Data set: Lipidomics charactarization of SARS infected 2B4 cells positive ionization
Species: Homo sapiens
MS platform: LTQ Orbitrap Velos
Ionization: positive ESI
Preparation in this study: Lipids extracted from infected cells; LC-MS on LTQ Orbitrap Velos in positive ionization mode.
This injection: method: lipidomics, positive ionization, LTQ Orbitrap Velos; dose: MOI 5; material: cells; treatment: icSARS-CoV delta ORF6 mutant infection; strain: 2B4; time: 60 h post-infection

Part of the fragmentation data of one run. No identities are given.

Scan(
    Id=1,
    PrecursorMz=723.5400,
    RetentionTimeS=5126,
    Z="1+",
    mz=[231.1334,237.2228,257.2727,262.8986,267.1856,292.1013,359.3763,360.3427,364.2748,365.3265,441.4601,457.4346,459.3413,466.3932,514.4525,577.6484,597.4044,599.5706,600.4290,608.5162,618.4572,625.5927,636.3878,663.5770,664.6671,688.3674,705.6789,706.5375],
    intensity=[1.8,2.1,2.2,3.9,1.7,3.2,3.4,2.7,6.1,9.2,2.0,1.9,2.3,1.6,2.3,18.7,6.8,100.0,9.5,4.1,2.9,8.1,2.6,4.0,10.1,2.5,10.3,8.1]
)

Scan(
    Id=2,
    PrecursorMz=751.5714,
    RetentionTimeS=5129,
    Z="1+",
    mz=[233.0924,244.2012,277.2336,362.3080,364.2613,365.3589,387.3274,390.3989,391.3285,392.2906,393.2963,406.4659,437.3885,457.3428,508.5600,514.1923,530.9807,541.4520,567.4228,609.6613,610.6003,627.7171,691.3600,707.2754,708.6215,709.6658,721.6306,733.7677],
    intensity=[8.6,9.5,17.7,18.6,100.0,87.3,10.6,71.3,40.5,36.6,12.3,12.0,9.2,12.0,11.4,16.3,27.3,9.6,17.4,15.2,31.2,31.8,9.5,21.2,35.8,22.9,9.5,51.5]
)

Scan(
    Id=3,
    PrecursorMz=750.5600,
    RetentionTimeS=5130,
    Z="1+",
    mz=[184.0104,185.0542,266.2328,359.3365,361.3755,364.2289,365.4513,387.3248,390.2898,392.3951,412.3813,413.3348,426.7715,533.5761,551.5329,587.7592,605.7198,609.7285,610.5704,620.4164,626.6816,627.5430,663.5088,669.4098,707.6355,708.7216,732.6093,733.7631],
    intensity=[2.2,3.6,6.5,11.6,18.7,100.0,6.0,45.3,61.7,21.1,2.0,2.2,2.3,2.2,1.8,1.9,1.9,22.1,2.6,1.7,5.7,2.5,3.0,1.8,2.4,2.0,40.9,1.7]
)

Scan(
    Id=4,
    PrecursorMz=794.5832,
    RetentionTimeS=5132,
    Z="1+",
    mz=[184.0221,236.1392,264.2886,437.2361,438.2715,457.3538,459.3438,464.3431,495.5446,509.3309,521.5648,522.6184,523.6075,535.4688,537.5833,549.5408,551.6588,603.3859,611.5638,614.7423,632.6489,653.6299,734.6193,735.6903,736.6489,748.7186,776.5107,777.7670],
    intensity=[65.5,7.4,7.6,5.6,9.2,22.4,21.4,5.6,13.1,7.7,73.3,5.5,62.2,22.6,28.1,29.9,10.3,5.4,6.1,17.4,5.5,100.0,7.3,97.6,5.6,6.1,18.9,25.0]
)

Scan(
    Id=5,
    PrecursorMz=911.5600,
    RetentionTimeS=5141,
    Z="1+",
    mz=[283.0240,283.9977,287.0352,605.7371,626.3100,629.6601,649.6951,650.6841,651.5729,652.5691,669.5735,893.4969],
    intensity=[29.6,1.2,2.6,1.1,1.1,22.0,6.8,8.2,100.0,1.9,4.5,1.7]
)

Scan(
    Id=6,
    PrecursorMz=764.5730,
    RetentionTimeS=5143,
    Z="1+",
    mz=[184.1073,187.0760,270.2455,283.3216,353.1270,378.2585,387.2657,404.2910,463.2560,465.4706,475.1725,476.3767,493.4396,498.2990,519.5733,521.5806,575.4766,579.5376,590.5782,623.5571,627.5779,628.2807,640.6728,643.3812,705.6287,721.5836,722.5854,745.8915],
    intensity=[37.3,11.7,7.1,9.0,7.7,24.6,9.8,8.4,8.1,6.9,7.2,7.6,32.8,12.2,11.7,10.0,7.8,30.3,8.4,100.0,9.4,7.4,7.0,10.0,39.6,13.5,7.4,7.1]
)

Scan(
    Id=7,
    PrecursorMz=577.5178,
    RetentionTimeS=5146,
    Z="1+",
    mz=[121.1437,123.0518,135.1198,137.0847,149.0718,151.1215,163.1024,165.2133,177.2173,219.2093,221.2177,237.2335,239.2318,241.1796,247.2285,255.2141,265.1921,265.9847,303.2600,313.2386,321.2497,327.9059,341.3432,503.5046,521.4677,559.3271,560.5388,568.9427],
    intensity=[3.9,7.4,10.0,4.4,5.3,6.9,4.8,7.7,4.0,4.5,6.1,5.5,43.4,4.0,21.9,4.6,100.0,5.6,4.4,9.6,35.1,4.0,3.9,10.0,4.8,4.9,3.6,5.0]
)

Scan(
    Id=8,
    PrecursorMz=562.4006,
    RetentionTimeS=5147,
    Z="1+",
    mz=[139.1340,154.0418,190.0945,218.1778,238.1567,279.3221,280.2480,311.2470,320.2321,323.2511,324.6660,335.3250,427.0847,459.1938,502.2610,517.5958,521.0281,543.6852,544.5215,545.5680,551.9547],
    intensity=[10.6,11.8,7.2,7.6,8.1,16.2,5.0,6.9,7.2,6.8,12.5,4.5,11.2,10.1,8.6,12.5,9.4,31.6,100.0,39.2,13.4]
)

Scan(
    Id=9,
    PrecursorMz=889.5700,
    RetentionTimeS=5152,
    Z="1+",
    mz=[211.1734,283.0492,284.0148,285.3289,341.2831,505.3384,534.4366,561.3182,573.7229,576.5661,578.3599,589.5098,592.4911,603.6184,604.4805,605.4985,606.6658,607.6456,618.7155,628.6405,629.5590,653.6816,755.3099,758.6944,804.7408,830.5334,854.5417,871.6658],
    intensity=[14.2,46.5,13.6,11.2,8.8,23.1,9.7,8.5,9.9,8.0,13.8,12.7,11.3,26.7,22.8,10.8,17.0,37.8,14.4,39.9,82.8,8.1,8.3,100.0,31.8,8.1,10.3,37.6]
)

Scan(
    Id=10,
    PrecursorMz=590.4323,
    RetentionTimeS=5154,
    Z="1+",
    mz=[133.0016,221.1804,265.3171,291.2878,298.8851,319.3766,328.2568,335.2410,440.9332,447.4063,454.2799,454.9236,478.4954,484.3250,490.3289,515.4283,518.3043,529.6048,530.4089,544.7131,545.7360,550.2114,555.5735,571.9099,572.7828,573.4658,574.6364,582.0294],
    intensity=[2.2,2.4,3.1,2.3,1.9,2.1,2.4,3.4,3.4,5.6,1.9,2.2,2.2,2.2,3.0,2.2,3.1,1.9,3.8,2.0,2.7,2.5,5.2,4.4,6.8,100.0,2.8,2.6]
)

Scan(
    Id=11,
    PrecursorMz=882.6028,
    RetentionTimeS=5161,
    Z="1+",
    mz=[283.0222,287.0306,521.3154,526.2513,544.5989,580.6168,581.7081,599.5750,600.5771,601.6929,608.6816,609.7072,621.4539,622.6667,623.7109,625.5903,626.5821,628.4857,697.3055,724.2634,759.6691,787.4290,795.5600,797.6277,824.5787,836.6451,838.6304,864.3244],
    intensity=[9.4,22.2,4.7,4.2,4.8,12.9,10.5,11.0,16.3,9.4,6.9,4.4,4.8,100.0,5.4,11.8,7.6,7.0,5.6,9.5,4.4,5.4,21.0,15.6,4.0,5.0,3.7,7.4]
)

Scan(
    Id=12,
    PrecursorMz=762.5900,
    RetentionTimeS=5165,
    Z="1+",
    mz=[184.0018,184.9975,186.1203,265.1694,311.3202,378.3067,394.6789,447.2362,449.2222,476.4451,478.4790,484.4637,506.4510,519.4424,577.6309,589.6138,621.6475,669.6072,677.3776,689.6076,702.4980,703.7372,705.3317,719.5969,744.2508,745.3085,746.1039,762.6013],
    intensity=[100.0,20.9,11.4,1.1,1.9,5.0,1.3,1.4,1.8,3.6,1.1,1.8,2.1,1.8,28.9,1.1,5.2,2.4,1.7,1.1,1.1,1.1,2.9,2.1,2.7,7.8,1.2,14.3]
)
